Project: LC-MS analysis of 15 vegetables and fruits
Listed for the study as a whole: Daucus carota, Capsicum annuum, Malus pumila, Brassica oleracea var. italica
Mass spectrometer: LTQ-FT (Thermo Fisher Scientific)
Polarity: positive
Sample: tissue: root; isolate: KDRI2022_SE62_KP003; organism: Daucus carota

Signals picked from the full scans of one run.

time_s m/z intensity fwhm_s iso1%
5299 1124.098 6.7e3 37 -
5299 280.236 5.1e3 18 -
5304 480.305 1.2e4 94 -
5304 839.159 9.1e3 72 -
5304 640.560 8.2e3 107 -
5304 399.123 5.4e3 29 -
5304 428.335 5.1e3 92 -
5312 597.298 9.8e3 52 -
5312 847.070 7.7e3 40 -
5312 341.195 3.4e3 36 -
5315 410.255 2.4e4 18 -
5318 338.342 4.8e3 17 -
5322 324.207 2.2e4 413 -
5322 752.521 2.0e4 23 -
5322 480.348 1.0e4 45 -
5322 380.244 7.3e3 19 -
5322 327.078 5.8e3 43 -
5324 843.094 1.3e4 13 -
5324 436.253 7.4e3 63 -
5324 299.240 7.3e3 122 -
5324 357.245 5.8e3 79 -
5324 311.222 4.1e3 85 -
5328 674.483 1.1e4 19 -
5328 327.075 5.9e3 29 -
5328 394.296 3.9e3 23 -
5331 391.284 1.1e4 98 -
5331 447.218 6.5e3 47 -
5331 415.231 5.7e3 19 -
5335 329.287 1.1e4 154 -
5338 382.245 5.9e3 29 -
5338 332.279 3.5e3 13 -
5341 708.489 2.5e4 20 50
5341 286.216 1.1e4 16 -
5341 399.257 5.2e3 33 -
5341 338.341 4.0e3 58 -
5344 227.179 1.1e4 16 -
5348 297.242 2.0e4 158 -
5348 670.706 7.7e3 19 -
5348 410.235 7.4e3 34 -
5348 235.169 6.2e3 32 -
5354 283.263 8.4e3 162 -
5354 936.574 7.7e3 35 -
5354 484.277 7.1e3 42 -
5354 562.954 6.9e3 13 -
5354 468.277 5.1e3 35 -
5357 653.525 1.1e4 96 -
5362 664.463 3.6e4 23 40
5362 478.297 6.0e3 66 -
5366 613.692 1.1e4 19 -
5366 847.059 9.6e3 35 -
5370 495.292 1.9e4 28 -
5370 511.268 1.1e4 28 -
5370 892.556 7.7e3 45 -
5370 510.292 7.1e3 26 -
5373 481.255 5.8e4 30 35
5373 465.282 5.2e4 30 -
5373 849.575 5.1e4 20 -
5373 907.575 3.4e4 24 -
5373 490.336 2.7e4 34 -
5373 719.564 2.4e4 24 -
5373 389.268 1.8e4 20 -
5373 737.573 1.6e4 20 -
5373 508.338 1.2e4 53 -
5373 644.591 9.8e3 144 -
5373 528.306 8.2e3 24 -
5373 373.240 6.1e3 40 -
5373 357.248 5.4e3 40 -
5377 748.645 1.7e4 35 -
5381 620.437 3.2e4 22 37
5381 445.315 1.5e4 22 -
5391 300.289 3.8e4 44 -
5391 283.282 1.4e4 50 -
5391 667.606 1.3e4 149 -
5396 344.267 4.6e3 101 -
5406 518.321 6.1e4 75 32
5406 576.412 3.2e4 24 -
5411 751.764 1.7e4 28 -
5411 749.426 9.5e3 45 -
5416 497.282 1.5e4 50 -
5420 967.427 1.7e4 57 -
5420 515.317 1.7e4 24 -
5420 575.322 1.5e4 35 -
5420 496.567 5.9e3 21 -
5423 496.222 2.4e4 50 -
5427 612.645 3.8e4 105 -
5427 523.300 1.8e4 44 -
5427 749.413 1.1e4 45 -
5430 808.626 5.9e4 50 61
5430 675.749 5.8e4 85 -
5430 405.274 3.7e4 30 -
5430 1019.133 3.0e4 35 -
5430 276.195 2.8e4 22 -
5430 532.385 2.7e4 17 -
5430 770.964 2.4e4 19 73
5430 674.481 2.3e4 60 -
5430 496.456 2.0e4 40 -
5430 496.544 8.8e3 40 -
5430 352.303 6.0e3 148 -
5434 686.464 4.8e4 22 -
5434 574.316 4.6e4 44 -
